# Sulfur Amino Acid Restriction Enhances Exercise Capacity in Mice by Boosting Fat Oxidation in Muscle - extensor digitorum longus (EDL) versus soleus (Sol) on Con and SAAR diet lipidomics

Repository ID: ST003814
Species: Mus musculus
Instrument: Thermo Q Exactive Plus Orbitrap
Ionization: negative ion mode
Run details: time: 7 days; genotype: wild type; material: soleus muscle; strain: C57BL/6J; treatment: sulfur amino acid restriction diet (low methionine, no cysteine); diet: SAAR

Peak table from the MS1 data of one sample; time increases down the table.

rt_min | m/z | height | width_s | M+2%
8.39 | 281.140 | 1.8e4 | 13 | -
8.41 | 277.166 | 1.0e5 | 9 | -
8.41 | 240.059 | 9.1e4 | 9 | -
8.41 | 241.057 | 7.2e4 | 9 | -
8.41 | 423.349 | 6.2e4 | 13 | -
8.41 | 365.306 | 2.5e4 | 12 | -
8.41 | 555.427 | 2.5e4 | 76 | -
8.41 | 568.120 | 2.4e4 | 6 | -
8.41 | 665.356 | 2.3e4 | 47 | -
8.41 | 485.385 | 1.9e4 | 22 | -
8.44 | 337.275 | 1.8e5 | 13 | -
8.44 | 411.349 | 9.2e4 | 10 | -
8.44 | 365.237 | 6.9e4 | 13 | -
8.44 | 413.328 | 6.6e4 | 19 | -
8.44 | 390.269 | 5.9e4 | 12 | -
8.44 | 492.015 | 5.3e4 | 6 | -
8.44 | 357.208 | 4.2e4 | 7 | -
8.44 | 435.297 | 3.4e4 | 7 | -
8.44 | 555.287 | 3.0e4 | 13 | -
8.44 | 300.226 | 2.8e4 | 25 | -
8.44 | 636.122 | 2.3e4 | 12 | -
8.44 | 217.850 | 2.2e4 | 69 | -
8.44 | 417.323 | 2.0e4 | 34 | -
8.46 | 427.343 | 8.4e4 | 14 | -
8.46 | 453.359 | 6.6e4 | 19 | -
8.46 | 490.018 | 4.6e4 | 9 | -
8.46 | 511.401 | 4.5e4 | 39 | -
8.46 | 548.417 | 3.5e4 | 9 | -
8.46 | 411.179 | 3.2e4 | 9 | -
8.46 | 474.344 | 2.8e4 | 6 | -
8.46 | 315.834 | 2.1e4 | 26 | -
8.46 | 527.396 | 2.0e4 | 15 | -
8.46 | 462.099 | 2.0e4 | 7 | -
8.49 | 341.306 | 1.4e5 | 12 | -
8.49 | 235.171 | 1.0e5 | 13 | -
8.49 | 489.260 | 9.2e4 | 13 | -
8.49 | 341.214 | 6.4e4 | 9 | -
8.49 | 345.244 | 4.7e4 | 19 | -
8.49 | 421.333 | 4.1e4 | 16 | -
8.49 | 267.160 | 1.9e4 | 19 | -
8.49 | 863.067 | 1.7e4 | 13 | -
8.51 | 452.279 | 8.2e4 | 9 | -
8.51 | 441.359 | 5.7e4 | 16 | -
8.51 | 404.294 | 3.3e4 | 9 | -
8.51 | 430.054 | 3.2e4 | 40 | -
8.51 | 228.205 | 1.8e4 | 13 | -
8.53 | 345.208 | 1.5e5 | 10 | -
8.53 | 421.294 | 7.2e4 | 12 | -
8.53 | 775.622 | 6.2e4 | 12 | -
8.53 | 489.278 | 6.0e4 | 13 | -
8.53 | 412.343 | 6.0e4 | 12 | -
8.53 | 305.024 | 5.2e4 | 159 | -
8.53 | 375.267 | 4.7e4 | 9 | -
8.53 | 350.307 | 3.9e4 | 7 | -
8.53 | 778.597 | 3.4e4 | 9 | -
8.53 | 432.051 | 3.0e4 | 40 | -
8.53 | 433.281 | 3.0e4 | 10 | -
8.53 | 500.133 | 2.5e4 | 7 | -
8.53 | 437.291 | 1.7e4 | 9 | -
8.56 | 687.413 | 6.7e4 | 12 | -
8.56 | 409.263 | 3.8e4 | 12 | -
8.56 | 453.289 | 2.9e4 | 10 | -
8.56 | 362.982 | 2.6e4 | 85 | -
8.56 | 497.315 | 2.4e4 | 9 | -
8.56 | 380.251 | 2.4e4 | 48 | -
8.56 | 453.205 | 2.4e4 | 25 | -
8.56 | 723.390 | 2.2e4 | 6 | -
8.58 | 285.171 | 1.7e4 | 65 | -
8.61 | 391.285 | 2.8e4 | 35 | -
8.61 | 581.444 | 2.4e4 | 54 | -
8.61 | 444.985 | 2.1e4 | 60 | -
8.61 | 201.150 | 1.7e4 | 26 | -
8.63 | 420.290 | 4.0e4 | 15 | -
8.63 | 493.391 | 3.3e4 | 33 | -
8.63 | 669.402 | 2.6e4 | 6 | -
8.63 | 494.167 | 2.3e4 | 6 | -
8.63 | 650.950 | 2.2e4 | 54 | -
8.63 | 396.247 | 2.1e4 | 13 | -
8.63 | 239.166 | 1.7e4 | 29 | -
8.66 | 341.270 | 1.3e5 | 15 | -
8.66 | 534.381 | 3.3e4 | 6 | -
8.66 | 472.328 | 2.5e4 | 10 | -
8.66 | 289.181 | 2.5e4 | 9 | -
8.66 | 499.402 | 2.3e4 | 15 | -
8.66 | 790.539 | 1.8e4 | 49 | -
8.66 | 551.033 | 1.8e4 | 53 | -
8.66 | 537.417 | 1.8e4 | 52 | -
8.68 | 205.160 | 1.4e5 | 12 | -
8.68 | 264.161 | 1.1e5 | 19 | -
8.68 | 355.322 | 8.0e4 | 10 | -
8.68 | 483.297 | 1.8e4 | 10 | -
8.68 | 451.307 | 1.7e4 | 19 | -
8.71 | 402.323 | 9.5e4 | 10 | -
8.71 | 333.244 | 5.6e4 | 15 | -
8.71 | 671.418 | 5.0e4 | 9 | -
8.71 | 223.171 | 4.5e4 | 23 | -
8.71 | 706.959 | 3.0e4 | 69 | -
8.71 | 297.404 | 2.4e4 | 19 | -
8.71 | 377.270 | 2.4e4 | 37 | -
8.71 | 707.394 | 1.9e4 | 6 | -
